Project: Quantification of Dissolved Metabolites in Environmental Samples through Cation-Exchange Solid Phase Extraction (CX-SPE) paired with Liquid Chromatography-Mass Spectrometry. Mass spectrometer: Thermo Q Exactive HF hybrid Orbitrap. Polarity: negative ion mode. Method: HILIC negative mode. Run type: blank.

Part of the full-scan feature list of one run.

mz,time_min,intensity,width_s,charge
150.067,8.94,4.7e5,4,-
159.067,8.94,4.3e5,5,-
110.035,8.94,4.0e5,5,-
175.062,8.94,3.8e5,4,-
177.078,8.94,3.5e5,4,-
186.078,8.94,3.5e5,5,1
147.067,8.94,3.4e5,8,-
162.067,8.94,3.3e5,4,-
124.051,8.94,3.2e5,8,-
189.078,8.94,3.2e5,5,-
90.009,8.94,3.1e5,4,-
149.046,8.94,2.8e5,4,-
108.019,8.94,2.8e5,4,-
95.024,8.94,2.8e5,10,-
135.067,8.94,2.8e5,4,-
172.062,8.94,2.6e5,4,-
144.056,8.94,2.6e5,5,-
146.071,8.94,2.6e5,4,-
173.083,8.94,2.5e5,4,-
198.078,8.94,2.5e5,5,-
108.056,8.94,2.5e5,4,-
61.017,8.99,2.6e5,5,-
80.964,9.02,6.4e5,333,-
78.966,9.02,3.0e5,55,-
214.080,9.02,2.8e5,248,-
65.013,9.10,8.0e5,10,-
122.035,9.10,3.2e5,6,-
61.017,9.17,3.6e5,4,-
222.113,9.17,2.7e5,13,1
61.017,9.31,3.3e5,7,-
77.968,9.52,3.1e5,583,-
80.964,9.67,6.0e5,129,-
61.987,9.72,2.1e6,27,-
128.032,9.75,2.1e6,12,1
61.017,9.75,3.7e5,5,-
135.944,9.94,8.7e5,161,-
78.966,10.03,2.8e5,42,-
76.969,10.07,4.3e6,644,-
61.001,10.07,4.6e5,78,-
248.973,10.11,3.0e7,674,-
61.987,10.11,4.3e6,9,-
107.035,10.11,4.2e6,4,1
132.056,10.11,2.2e6,4,1
121.051,10.11,1.8e6,4,1
66.009,10.11,1.3e6,4,-
145.051,10.11,1.3e6,4,-
82.040,10.11,1.2e6,4,-
136.051,10.11,1.0e6,4,-
148.051,10.11,1.0e6,4,-
122.035,10.11,9.9e5,4,-
171.067,10.11,9.2e5,4,-
131.035,10.11,8.7e5,3,-
80.916,10.11,8.3e5,4,-
163.062,10.11,8.0e5,4,-
133.051,10.11,7.9e5,4,-
118.040,10.11,7.9e5,4,-
157.051,10.11,7.6e5,4,-
78.918,10.11,7.6e5,4,-
134.035,10.11,7.6e5,4,-
159.067,10.11,7.1e5,4,-
175.062,10.11,5.8e5,4,-
147.067,10.11,5.6e5,4,-
90.009,10.11,5.5e5,4,-
179.057,10.11,5.2e5,4,-
95.024,10.11,4.8e5,4,-
108.019,10.11,4.7e5,4,-
162.067,10.11,4.6e5,4,-
186.078,10.11,4.5e5,10,-
135.067,10.11,4.3e5,4,-
124.051,10.11,4.3e5,4,-
189.078,10.11,4.3e5,4,-
119.024,10.11,3.7e5,4,-
173.083,10.11,3.6e5,4,-
177.078,10.11,3.5e5,4,-
149.046,10.11,3.4e5,4,-
98.024,10.11,3.4e5,6,-
121.040,10.11,3.4e5,4,-
97.040,10.11,3.3e5,4,-
72.992,10.11,3.2e5,4,-
144.056,10.11,3.1e5,9,-
137.035,10.11,3.1e5,4,-
200.094,10.11,3.1e5,5,-
152.046,10.11,3.1e5,4,-
111.019,10.11,3.0e5,4,-
108.056,10.11,3.0e5,3,-
138.066,10.11,2.9e5,9,-
187.062,10.11,2.9e5,4,-
198.078,10.11,2.8e5,4,-
146.072,10.11,2.8e5,5,-
133.040,10.11,2.8e5,4,-
190.073,10.11,2.8e5,4,-
202.073,10.11,2.7e5,5,-
161.046,10.11,2.7e5,4,-
172.062,10.11,2.6e5,4,-
80.011,10.11,2.6e5,832,-
132.867,10.11,2.6e5,4,-
125.035,10.11,2.6e5,4,-
93.008,10.11,2.5e5,4,-
160.051,10.11,2.5e5,4,-
61.001,10.19,3.2e5,17,-
137.940,10.26,3.6e5,184,-
129.018,10.27,3.9e5,13,-
121.029,10.27,2.8e5,119,-
61.987,10.31,2.1e6,23,-
122.035,10.35,2.9e5,29,-
195.051,10.53,5.0e5,14,1
61.001,10.53,3.1e5,7,-
95.979,10.56,1.5e6,621,-
121.029,10.58,3.3e5,18,-
94.979,10.63,2.8e7,656,-
96.976,10.63,1.0e6,284,-
232.925,10.63,9.3e5,143,-
61.987,10.67,2.0e6,26,-
122.035,10.90,2.9e5,41,-
172.957,10.94,5.0e6,244,-
173.957,10.94,5.5e5,221,-
82.040,10.99,4.7e5,72,-
78.966,11.10,2.6e5,172,-
61.987,11.12,1.8e6,16,-
351.042,11.15,1.9e6,16,1
165.019,11.25,1.5e6,14,1
121.029,11.25,5.8e5,15,-
61.001,11.28,3.3e5,8,-
61.987,11.36,1.8e6,9,-
61.017,11.38,2.6e5,14,-
90.009,11.43,2.6e5,10,-
121.029,11.86,2.6e5,46,-
122.035,11.91,2.8e5,7,-
116.928,11.93,4.8e5,16,-
135.944,11.95,6.2e5,38,-
61.987,11.96,2.2e6,162,-
194.906,12.01,3.5e5,15,-
122.035,12.01,3.0e5,8,-
121.051,12.03,5.4e5,26,-
105.045,12.03,4.9e5,25,-
154.947,12.11,2.2e6,242,-
174.954,12.18,3.7e5,220,-
61.017,12.18,2.7e5,18,-
122.035,12.21,2.8e5,12,-
100.985,12.26,5.1e5,398,-
122.035,12.36,2.5e5,5,-
122.035,12.46,2.6e5,8,-
61.001,12.52,4.2e5,78,-
147.029,12.54,2.8e5,53,-
121.043,12.57,8.4e6,10,1
171.016,12.57,7.4e5,10,-
96.976,12.57,6.8e5,13,-
77.053,12.57,6.8e5,9,-
117.018,12.57,3.1e5,13,-
353.150,12.65,4.8e6,11,-
352.146,12.65,6.0e5,12,-
389.126,12.65,4.5e5,11,-
375.132,12.65,3.5e5,12,-
416.145,12.65,3.1e5,11,-
122.035,12.70,2.9e5,14,-
214.080,12.78,2.5e5,257,-
132.056,12.91,1.3e6,53,-
65.013,12.91,8.6e5,9,-
105.045,12.91,5.4e5,75,-
130.040,12.91,4.7e5,55,-
66.009,12.91,4.2e5,8,-
122.035,12.91,4.2e5,10,-
123.055,12.91,3.8e5,257,1
107.024,12.91,3.7e5,12,-
108.019,12.91,2.7e5,9,-
96.976,12.99,6.3e5,33,-
103.003,13.09,3.1e5,12,-
188.939,13.09,2.7e5,180,-
133.013,13.19,1.5e6,16,1
122.035,13.23,2.9e5,7,-
228.932,13.27,4.2e5,108,-
122.035,13.30,3.0e5,6,-
162.959,13.38,4.2e5,176,-
122.967,13.51,3.4e5,244,-
80.964,13.67,6.7e5,526,-
96.959,13.71,6.2e5,64,-
122.035,13.71,3.0e5,18,-
96.976,13.81,5.3e5,59,-
105.045,13.85,5.6e5,55,-
130.040,13.85,5.4e5,55,-
122.035,13.85,4.7e5,15,-
90.009,13.85,3.5e5,7,-
124.051,13.97,2.8e5,40,-
135.944,14.23,5.9e5,100,-
61.987,14.24,1.4e6,38,-
61.017,14.24,3.1e5,5,-
122.035,14.26,4.1e5,15,1
124.051,14.29,2.7e5,19,-
122.035,14.39,2.6e5,5,-
95.979,14.67,6.7e5,243,-
88.987,14.70,1.5e6,21,1
158.934,14.70,2.8e5,51,-
118.941,14.72,1.3e6,31,-
216.909,14.72,5.0e5,10,-
96.959,14.73,1.8e7,12,1
122.035,14.73,4.3e5,29,-
194.927,14.73,3.7e5,7,-
252.915,14.73,2.8e5,6,-
105.045,14.96,4.7e5,83,-
96.976,15.04,4.3e5,270,-
